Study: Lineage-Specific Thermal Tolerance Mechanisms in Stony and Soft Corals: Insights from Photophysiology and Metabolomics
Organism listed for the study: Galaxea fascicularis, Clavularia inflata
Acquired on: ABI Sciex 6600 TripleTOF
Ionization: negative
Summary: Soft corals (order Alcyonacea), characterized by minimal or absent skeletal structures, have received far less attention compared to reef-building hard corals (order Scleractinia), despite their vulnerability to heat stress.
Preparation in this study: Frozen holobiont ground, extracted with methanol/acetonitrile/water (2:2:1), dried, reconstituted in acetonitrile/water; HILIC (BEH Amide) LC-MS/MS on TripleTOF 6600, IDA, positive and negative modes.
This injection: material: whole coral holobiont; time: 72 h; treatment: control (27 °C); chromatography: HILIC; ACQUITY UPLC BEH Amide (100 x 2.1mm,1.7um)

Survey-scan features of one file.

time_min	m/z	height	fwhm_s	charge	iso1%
2.81	466.149	1.1e6	4	-	-
2.81	140.035	9.1e5	46	-	-
2.81	647.526	8.7e5	8	-	-
2.82	511.075	2.4e6	3	1	41
2.82	371.110	2.1e6	17	-	-
2.82	613.230	2.0e6	3	-	-
2.82	615.229	1.2e6	3	-	-
2.82	1010.530	1.1e6	15	-	-
2.82	1051.018	9.4e5	8	-	-
2.82	178.978	7.8e5	14	-	-
2.82	651.205	6.5e5	3	-	-
2.83	91.030	8.0e6	12	-	-
2.83	360.095	1.3e6	3	-	-
2.83	257.078	8.9e5	3	-	-
2.83	553.269	8.8e5	3	-	-
2.83	384.889	6.7e5	12	-	-
2.85	673.172	1.8e6	3	1	54
2.86	194.046	2.9e6	4	-	-
2.86	716.177	1.5e6	3	1	48
2.87	131.890	8.6e6	26	-	-
2.87	527.254	5.0e6	3	1	35
2.87	589.363	1.9e6	3	-	-
2.87	270.110	1.6e6	3	-	-
2.87	243.099	8.5e5	3	-	-
2.87	281.162	8.4e5	9	-	-
2.88	678.415	1.3e7	3	1	45
2.88	186.041	9.9e6	22	1	9
2.88	628.422	7.6e6	3	1	43
2.88	409.311	2.9e6	3	-	-
2.88	722.318	2.1e6	7	-	-
2.88	173.005	2.0e6	4	-	-
2.88	453.334	1.8e6	3	-	-
2.88	464.315	1.6e6	3	-	-
2.88	255.233	1.5e6	4	-	-
2.88	215.014	1.4e6	8	-	-
2.88	583.363	7.1e5	3	-	-
2.90	177.041	1.1e7	6	1	7
2.90	171.008	6.0e6	4	-	-
2.90	658.172	5.3e6	5	1	42
2.90	204.051	4.5e6	5	-	-
2.90	213.017	4.5e6	7	-	-
2.90	84.009	4.2e6	5	-	-
2.90	136.028	2.7e6	4	-	-
2.90	515.302	1.3e6	3	-	-
2.90	720.302	1.0e6	14	-	-
2.90	228.954	9.2e5	4	-	-
2.90	521.146	8.5e5	3	-	-
2.90	192.977	7.8e5	3	-	-
2.90	86.001	7.0e5	9	-	-
2.90	144.031	6.9e5	16	-	-
2.90	693.337	6.8e5	11	-	-
2.91	75.009	7.7e6	8	-	-
2.91	360.039	3.7e6	3	-	-
2.91	219.081	1.5e6	5	-	-
2.91	301.104	1.1e6	3	-	-
2.91	696.000	7.2e5	21	-	-
2.92	486.250	6.9e6	3	1	27
2.92	197.808	4.0e6	3	-	-
2.92	195.811	3.4e6	3	-	-
2.92	120.009	2.7e6	3	-	-
2.92	199.805	2.0e6	3	-	-
2.92	166.051	1.5e6	14	-	-
2.92	238.036	1.2e6	8	-	-
2.92	227.076	1.2e6	5	-	-
2.92	435.117	1.1e6	3	-	-
2.92	403.262	9.9e5	21	-	-
2.92	691.301	9.5e5	12	-	-
2.92	560.165	8.9e5	15	-	-
2.92	836.011	8.8e5	5	-	-
2.92	449.133	8.5e5	12	-	-
2.92	582.379	8.1e5	15	-	-
2.92	943.015	7.0e5	7	1	88
2.92	78.919	6.7e5	11	-	-
2.93	838.007	1.4e6	18	1	57
2.93	297.019	9.3e5	3	-	-
2.93	542.226	8.6e5	4	-	-
2.93	544.224	7.6e5	3	-	-
2.93	1054.012	7.4e5	18	-	-
2.94	253.029	4.4e6	4	1	12
2.94	229.083	8.7e5	3	-	-
2.94	256.094	7.7e5	4	-	-
2.95	173.009	3.3e6	7	-	-
2.95	345.130	2.9e6	5	1	20
2.95	115.004	1.0e6	9	-	-
2.96	129.019	1.1e7	9	1	6
2.96	85.029	2.7e6	5	-	-
2.96	424.931	2.5e6	4	-	-
2.96	378.943	1.7e6	5	-	-
2.96	89.970	1.4e6	23	-	-
2.96	147.030	8.7e5	4	-	-
2.96	181.062	8.2e5	8	-	-
2.97	72.943	3.2e6	23	-	-
2.97	195.976	2.9e6	23	-	-
2.97	389.210	2.5e6	4	-	-
2.97	182.049	2.0e6	9	-	-
2.97	376.945	1.8e6	4	-	-
2.97	309.207	1.5e6	4	-	-
2.97	359.146	1.3e6	3	-	-
2.97	837.007	1.1e6	12	-	-
2.97	249.028	9.4e5	13	-	-
2.97	840.003	8.7e5	19	-	-
2.97	406.281	7.9e5	9	-	-
2.97	499.657	7.9e5	19	-	-
2.97	391.207	6.5e5	4	-	-
2.98	142.973	3.6e6	23	-	-
2.98	659.158	2.7e6	3	1	41
2.98	87.973	1.8e6	23	-	-
2.98	1052.015	8.3e5	10	-	-
2.98	1078.018	7.1e5	10	-	-
2.98	694.002	7.0e5	17	-	-
3.00	980.681	8.4e5	17	-	-
3.00	1050.019	8.2e5	17	-	-
3.00	838.506	7.4e5	10	-	-
3.00	500.322	7.2e5	16	-	-
3.00	785.002	7.0e5	5	-	-
3.01	508.378	1.9e6	3	-	-
3.01	657.140	1.7e6	5	1	58
3.01	558.370	1.2e6	3	-	-
3.01	946.010	1.1e6	15	-	-
3.01	390.050	1.1e6	3	-	-
3.01	656.246	1.0e6	6	-	-
3.01	497.659	7.6e5	19	-	-
3.01	330.481	7.5e5	19	-	-
3.01	239.068	6.9e5	3	-	-
3.01	375.141	6.8e5	5	-	-
3.02	501.286	1.0e7	4	1	33
3.02	602.302	3.2e6	3	1	39
3.02	620.381	3.2e6	4	1	35
3.02	465.299	3.0e6	10	-	-
3.02	138.020	2.6e6	3	-	-
3.02	283.243	2.1e6	3	-	-
3.02	654.296	1.9e6	5	1	36
3.02	165.031	1.6e6	4	-	-
3.02	287.054	1.4e6	7	-	-
3.02	706.237	1.4e6	5	1	53
3.02	302.066	1.3e6	9	-	-
3.02	692.257	1.3e6	3	-	-
3.02	429.297	1.2e6	3	-	-
3.02	603.366	1.2e6	4	-	-
3.02	690.259	1.1e6	3	-	-
3.02	284.078	1.0e6	20	-	-
3.02	632.313	9.8e5	3	-	-
3.02	542.339	8.0e5	3	-	-
3.02	322.105	7.6e5	4	-	-
3.02	231.028	7.5e5	19	-	-
3.02	195.041	7.3e5	14	-	-
3.02	658.242	6.9e5	4	-	-
3.02	634.311	6.7e5	3	-	-
3.03	552.310	3.7e6	3	1	28
3.03	197.973	1.7e6	23	-	-
3.03	196.062	1.6e6	11	-	-
3.03	577.302	1.1e6	4	-	-
3.03	219.081	1.0e6	3	-	-
3.03	498.991	9.9e5	21	-	-
3.03	694.668	9.2e5	20	-	-
3.03	198.954	8.3e5	17	-	-
3.03	838.672	7.9e5	14	-	-
3.03	462.990	6.8e5	19	-	-
3.03	355.984	6.6e5	17	-	-
3.03	208.000	6.5e5	5	-	-
3.04	103.015	3.9e6	5	-	-
3.04	360.095	1.4e6	3	-	-
3.04	144.970	1.3e6	23	-	-
3.04	329.483	1.0e6	16	-	-
3.04	136.863	8.8e5	15	-	-
3.04	367.213	7.9e5	4	-	-
3.05	174.041	1.3e7	3	1	7
3.05	70.946	3.7e6	23	-	-
3.05	153.032	1.9e6	3	-	-
3.05	283.040	1.3e6	3	-	-
3.05	130.051	1.3e6	3	-	-
3.05	246.955	1.2e6	3	-	-
3.05	837.507	1.0e6	14	-	-
3.05	502.375	8.1e5	3	-	-
3.06	140.976	3.2e6	23	-	-
3.06	128.010	3.0e6	11	-	-
3.06	193.979	2.1e6	23	-	-
3.06	944.012	8.9e5	9	-	-
3.07	88.004	3.7e6	9	-	-
3.07	328.484	8.2e5	17	-	-
3.07	837.341	6.9e5	19	-	-
3.08	75.009	1.2e7	6	-	-
3.08	112.999	8.3e6	14	-	-
3.08	331.115	3.8e6	4	-	-
3.08	132.868	3.0e6	14	-	-
3.08	980.015	8.0e5	20	-	-
3.08	354.986	7.2e5	17	-	-
3.09	551.244	7.4e6	4	1	27
3.09	253.029	3.8e6	3	-	-
3.09	251.079	2.4e6	5	-	-
3.09	117.020	1.4e6	6	-	-
3.09	945.011	1.0e6	19	-	-
3.09	1052.018	9.9e5	4	-	-
3.09	356.983	7.4e5	21	-	-
3.09	981.346	7.2e5	5	-	-
3.09	429.153	6.9e5	7	-	-
3.09	253.047	6.9e5	3	-	-
3.11	101.024	1.4e7	3	-	-
3.11	558.238	4.7e6	3	1	34
3.11	88.004	4.3e6	5	-	-
